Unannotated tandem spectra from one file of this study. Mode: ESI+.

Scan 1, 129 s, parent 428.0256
strong (>30%): 209.965 350.014
medium (5-30%): 92.028 227.975

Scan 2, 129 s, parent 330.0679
strong (>30%): 247.049

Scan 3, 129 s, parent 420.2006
strong (>30%): 351.605 390.111 420.201
medium (5-30%): 392.114

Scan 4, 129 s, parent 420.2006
strong (>30%): 128.070 420.201
medium (5-30%): 100.076

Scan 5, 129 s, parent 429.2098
strong (>30%): 429.210
medium (5-30%): 389.085

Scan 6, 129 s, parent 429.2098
strong (>30%): 429.209
medium (5-30%): 371.168

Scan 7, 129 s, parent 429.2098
strong (>30%): 429.210

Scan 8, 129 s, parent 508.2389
strong (>30%): 508.239

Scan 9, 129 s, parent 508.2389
strong (>30%): 92.028 149.096

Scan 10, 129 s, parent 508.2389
strong (>30%): 149.096

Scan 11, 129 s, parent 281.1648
strong (>30%): 281.165

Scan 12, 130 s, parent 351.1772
strong (>30%): 351.177

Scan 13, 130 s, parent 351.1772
strong (>30%): 248.139 273.925

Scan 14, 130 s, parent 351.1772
strong (>30%): 248.139 273.925
medium (5-30%): 79.021 92.025

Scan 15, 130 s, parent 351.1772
strong (>30%): 248.140 273.925

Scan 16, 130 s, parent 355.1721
strong (>30%): 355.172

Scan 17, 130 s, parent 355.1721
strong (>30%): 355.172
medium (5-30%): 92.027

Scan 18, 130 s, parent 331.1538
strong (>30%): 331.154

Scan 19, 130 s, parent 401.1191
strong (>30%): 401.119
medium (5-30%): 326.047 362.111

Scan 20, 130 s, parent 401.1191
strong (>30%): 266.080 362.112
medium (5-30%): 85.029 281.085 347.110 371.116

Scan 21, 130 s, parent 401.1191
strong (>30%): 266.080 362.113 362.614
medium (5-30%): 85.029

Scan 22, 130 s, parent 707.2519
strong (>30%): 707.252
medium (5-30%): 545.196

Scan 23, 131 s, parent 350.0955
strong (>30%): 311.088 350.096
medium (5-30%): 201.127 219.138 229.122 272.081 312.088 319.075
weak (<5%): 280.068 313.086

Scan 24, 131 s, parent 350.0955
strong (>30%): 272.082
medium (5-30%): 79.022 98.975 116.986 158.996 176.989 177.007 195.000 203.143 233.075

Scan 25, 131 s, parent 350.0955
strong (>30%): 272.082
medium (5-30%): 79.022 98.975 116.986 158.996 161.096 176.989 177.007 203.143 233.075

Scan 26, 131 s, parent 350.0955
strong (>30%): 272.082
medium (5-30%): 79.022 98.975 116.986 158.025 158.996 177.007 195.000 203.142 233.075

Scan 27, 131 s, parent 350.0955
strong (>30%): 272.082
medium (5-30%): 79.021 98.975 158.025 158.996 177.007 203.143 233.075 242.080 321.101

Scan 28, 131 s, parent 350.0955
strong (>30%): 79.022 272.082
medium (5-30%): 92.026 158.997 177.007 233.074

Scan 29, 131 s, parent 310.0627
strong (>30%): 310.063

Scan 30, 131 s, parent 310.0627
strong (>30%): 79.022 92.026 231.025 245.022 310.063
medium (5-30%): 236.017
